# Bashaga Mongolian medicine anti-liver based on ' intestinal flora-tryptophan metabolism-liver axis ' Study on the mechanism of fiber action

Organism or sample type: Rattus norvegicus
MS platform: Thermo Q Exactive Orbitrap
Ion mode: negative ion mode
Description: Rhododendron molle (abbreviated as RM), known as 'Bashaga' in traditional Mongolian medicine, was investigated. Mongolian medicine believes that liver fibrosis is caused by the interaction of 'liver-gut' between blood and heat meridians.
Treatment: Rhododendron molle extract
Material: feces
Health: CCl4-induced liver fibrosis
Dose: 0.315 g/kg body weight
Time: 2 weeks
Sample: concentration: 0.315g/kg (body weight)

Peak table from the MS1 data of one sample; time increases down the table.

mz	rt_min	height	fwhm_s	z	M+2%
523.235	5.32	1.2e5	17	-	-
180.918	5.32	1.1e5	30	-	-
337.238	5.32	9.9e4	13	-	-
760.428	5.32	9.9e4	9	-	-
166.891	5.32	7.9e4	28	-	-
551.193	5.32	5.5e4	13	-	-
563.267	5.32	4.9e4	17	-	-
498.289	5.35	6.0e5	11	-	-
207.102	5.35	5.8e5	9	-	-
535.237	5.35	3.1e5	9	-	-
572.320	5.35	2.8e5	11	-	-
243.160	5.35	2.7e5	9	-	-
533.347	5.35	2.5e5	11	-	-
251.092	5.35	2.5e5	11	-	-
325.165	5.35	8.7e4	22	-	-
584.343	5.35	5.5e4	24	-	-
650.381	5.39	3.2e5	6	-	-
191.945	5.39	1.7e5	65	-	-
520.291	5.39	1.5e5	13	1	-
383.222	5.39	1.4e5	9	-	-
589.303	5.39	1.1e5	19	-	-
161.875	5.39	1.0e5	37	-	-
311.222	5.39	9.5e4	32	-	-
158.846	5.39	7.9e4	19	-	-
385.259	5.39	7.5e4	15	-	-
567.354	5.39	5.1e4	13	-	-
224.908	5.42	2.4e5	26	-	-
377.233	5.42	2.1e5	60	-	-
197.889	5.42	1.6e5	15	-	-
163.928	5.42	1.3e5	15	-	-
571.195	5.42	1.0e5	11	-	-
586.359	5.42	4.9e4	13	-	-
564.317	5.42	4.1e4	15	-	-
553.245	5.46	6.0e5	9	1	-
503.231	5.46	5.9e5	9	-	-
399.184	5.46	5.5e5	13	1	-
391.179	5.46	4.9e5	19	1	-
174.955	5.46	4.4e5	170	-	-
331.249	5.46	1.7e5	11	-	-
529.184	5.46	1.5e5	11	-	-
373.168	5.46	1.4e5	17	-	-
457.259	5.46	1.3e5	19	-	-
517.158	5.46	1.3e5	9	-	-
481.227	5.46	1.2e5	11	-	-
635.309	5.46	1.2e5	13	-	-
581.278	5.46	1.1e5	19	-	-
599.288	5.46	1.1e5	9	-	-
586.321	5.46	9.3e4	15	-	-
553.208	5.46	9.3e4	11	-	-
570.364	5.46	9.1e4	17	-	-
526.301	5.46	9.0e4	17	-	-
470.276	5.46	8.8e4	11	-	-
423.239	5.46	8.0e4	13	-	-
356.047	5.46	7.1e4	13	-	-
490.242	5.46	7.0e4	13	-	-
181.071	5.46	6.5e4	35	-	-
606.206	5.46	6.2e4	13	-	-
438.240	5.50	4.6e5	6	-	-
317.142	5.50	4.4e5	13	-	-
580.197	5.50	3.8e5	15	1	-
486.294	5.50	3.5e5	19	-	-
378.203	5.50	3.4e5	17	-	-
423.205	5.50	3.1e5	15	-	-
351.184	5.50	2.9e5	9	-	-
433.295	5.50	2.9e5	19	-	-
423.275	5.50	2.6e5	19	-	-
468.260	5.50	2.0e5	11	-	-
477.358	5.50	1.9e5	25	-	-
587.325	5.50	1.9e5	19	-	-
537.251	5.50	1.7e5	21	-	-
383.207	5.50	1.5e5	11	-	-
557.278	5.50	1.4e5	21	-	-
409.205	5.50	1.2e5	15	-	-
509.257	5.50	1.2e5	19	-	-
900.493	5.50	1.1e5	9	-	-
563.322	5.50	9.2e4	15	-	-
541.211	5.50	8.0e4	11	-	-
622.192	5.50	7.5e4	11	-	-
507.278	5.50	6.8e4	26	-	-
375.217	5.50	6.1e4	9	-	-
347.077	5.53	3.3e5	8	-	-
435.287	5.53	2.0e5	8	-	-
515.268	5.53	9.0e4	15	-	-
419.243	5.57	3.6e5	10	-	-
544.177	5.57	2.1e5	25	-	-
171.019	5.57	1.2e5	43	-	-
371.149	5.60	5.6e5	8	-	-
555.330	5.60	5.4e5	10	-	-
469.295	5.60	5.3e5	8	-	-
631.347	5.60	5.0e5	10	-	-
509.312	5.60	4.8e5	10	-	-
598.329	5.60	3.6e5	15	-	-
509.348	5.60	3.6e5	77	-	-
511.327	5.60	3.6e5	15	-	-
557.369	5.60	3.5e5	13	-	-
571.329	5.60	3.4e5	13	-	-
585.309	5.60	3.0e5	23	-	-
483.276	5.60	3.0e5	17	-	-
410.230	5.60	2.9e5	8	-	-
557.314	5.60	2.6e5	10	-	-
